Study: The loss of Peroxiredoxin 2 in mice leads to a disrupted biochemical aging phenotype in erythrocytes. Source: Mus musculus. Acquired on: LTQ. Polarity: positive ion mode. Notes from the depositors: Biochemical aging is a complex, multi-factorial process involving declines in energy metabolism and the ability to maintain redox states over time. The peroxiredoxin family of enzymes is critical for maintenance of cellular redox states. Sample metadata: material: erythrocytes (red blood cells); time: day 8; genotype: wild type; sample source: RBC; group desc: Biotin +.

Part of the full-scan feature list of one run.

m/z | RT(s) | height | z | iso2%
195.9 | 179 | 1.7e5 | - | -
197.1 | 179 | 1.5e5 | - | -
432.2 | 179 | 7.3e4 | 1 | -
299.1 | 186 | 7.6e5 | 1 | 12
561.1 | 186 | 1.7e5 | 1 | -
561.1 | 190 | 1.3e5 | 1 | -
234.0 | 191 | 6.5e6 | 1 | 2
217.1 | 191 | 2.2e6 | 1 | 2
454.8 | 191 | 7.3e5 | 1 | 4
239.1 | 191 | 5.1e5 | 1 | -
449.5 | 191 | 2.6e5 | 1 | 5
448.7 | 191 | 7.2e4 | - | -
442.1 | 195 | 1.0e5 | 1 | 14
327.1 | 195 | 2.9e5 | 1 | 13
151.1 | 204 | 1.4e6 | 1 | 2
173.0 | 204 | 9.9e4 | - | -
150.2 | 205 | 1.4e5 | - | -
199.0 | 213 | 4.1e6 | 1 | 2
204.1 | 213 | 6.1e5 | 1 | -
417.3 | 213 | 1.1e5 | 1 | -
446.9 | 213 | 8.4e4 | - | -
580.0 | 213 | 7.5e4 | 1 | 21
198.0 | 213 | 1.4e7 | - | -
181.1 | 213 | 5.4e6 | - | -
182.1 | 213 | 1.6e6 | 1 | 2
136.2 | 213 | 2.0e5 | 1 | -
377.7 | 213 | 1.4e5 | - | -
360.7 | 213 | 1.2e5 | - | -
378.6 | 213 | 9.3e4 | 1 | 8
383.9 | 213 | 8.5e4 | - | -
423.1 | 213 | 8.1e4 | - | -
240.0 | 213 | 7.5e4 | - | -
203.1 | 214 | 1.8e6 | - | -
180.2 | 214 | 8.7e5 | - | -
135.1 | 214 | 7.2e5 | - | -
445.9 | 214 | 1.2e5 | - | -
377.0 | 214 | 1.0e5 | - | -
179.2 | 214 | 9.3e4 | - | -
360.2 | 214 | 8.9e4 | - | -
314.9 | 214 | 7.6e4 | - | -
202.1 | 214 | 2.0e5 | - | -
382.9 | 214 | 1.7e5 | - | -
579.0 | 214 | 8.6e4 | - | -
464.0 | 214 | 7.7e4 | 1 | -
173.0 | 219 | 1.1e5 | - | -
315.9 | 226 | 1.4e5 | 1 | -
150.1 | 227 | 1.7e5 | - | -
394.4 | 233 | 8.2e4 | - | -
361.1 | 235 | 1.1e5 | 1 | 10
206.1 | 235 | 1.0e5 | - | -
288.2 | 236 | 3.0e5 | 1 | 4
211.4 | 251 | 3.1e5 | - | -
195.1 | 251 | 3.0e5 | - | -
195.9 | 251 | 1.5e5 | - | -
217.1 | 251 | 1.2e5 | - | -
254.0 | 251 | 8.9e4 | - | -
212.0 | 251 | 1.5e6 | 1 | 4
278.2 | 253 | 1.1e7 | 1 | 2
590.9 | 253 | 1.0e5 | 1 | 29
227.0 | 274 | 3.1e5 | 1 | -
225.4 | 274 | 1.5e5 | - | -
226.0 | 275 | 1.1e6 | - | -
209.1 | 275 | 1.6e5 | - | -
231.1 | 275 | 9.5e4 | - | -
268.0 | 275 | 9.2e4 | - | -
316.3 | 275 | 8.6e4 | 1 | -
390.0 | 276 | 1.9e5 | - | -
389.0 | 276 | 1.4e5 | - | -
391.0 | 276 | 9.5e4 | 1 | 22
394.4 | 276 | 9.1e4 | - | -
388.0 | 276 | 7.7e4 | - | -
332.0 | 277 | 2.3e5 | - | -
333.0 | 277 | 9.3e4 | 1 | 23
315.1 | 277 | 8.9e4 | - | -
330.9 | 278 | 4.4e5 | - | -
314.1 | 278 | 1.8e5 | - | -
268.2 | 278 | 1.1e5 | - | -
336.2 | 278 | 9.6e4 | - | -
615.2 | 279 | 2.4e5 | 1 | -
223.0 | 281 | 3.3e5 | 1 | -
705.1 | 283 | 7.4e4 | 1 | 22
567.8 | 283 | 7.4e4 | 1 | -
576.5 | 283 | 9.4e4 | - | -
716.2 | 283 | 9.2e4 | - | -
585.4 | 284 | 1.3e5 | 1 | -
440.1 | 284 | 7.5e4 | - | -
727.1 | 284 | 7.3e4 | - | -
594.1 | 284 | 1.5e5 | - | -
595.1 | 284 | 1.0e5 | - | -
603.0 | 284 | 1.7e5 | - | -
603.9 | 284 | 1.4e5 | 1 | -
749.2 | 284 | 8.8e4 | 1 | -
738.1 | 284 | 7.5e4 | 1 | -
484.2 | 285 | 9.6e4 | 1 | 7
608.4 | 285 | 7.1e4 | - | -
620.6 | 285 | 2.8e5 | - | -
611.8 | 285 | 2.4e5 | 1 | -
771.2 | 285 | 1.3e5 | 1 | -
760.2 | 285 | 1.0e5 | - | -
617.1 | 285 | 8.7e4 | - | -
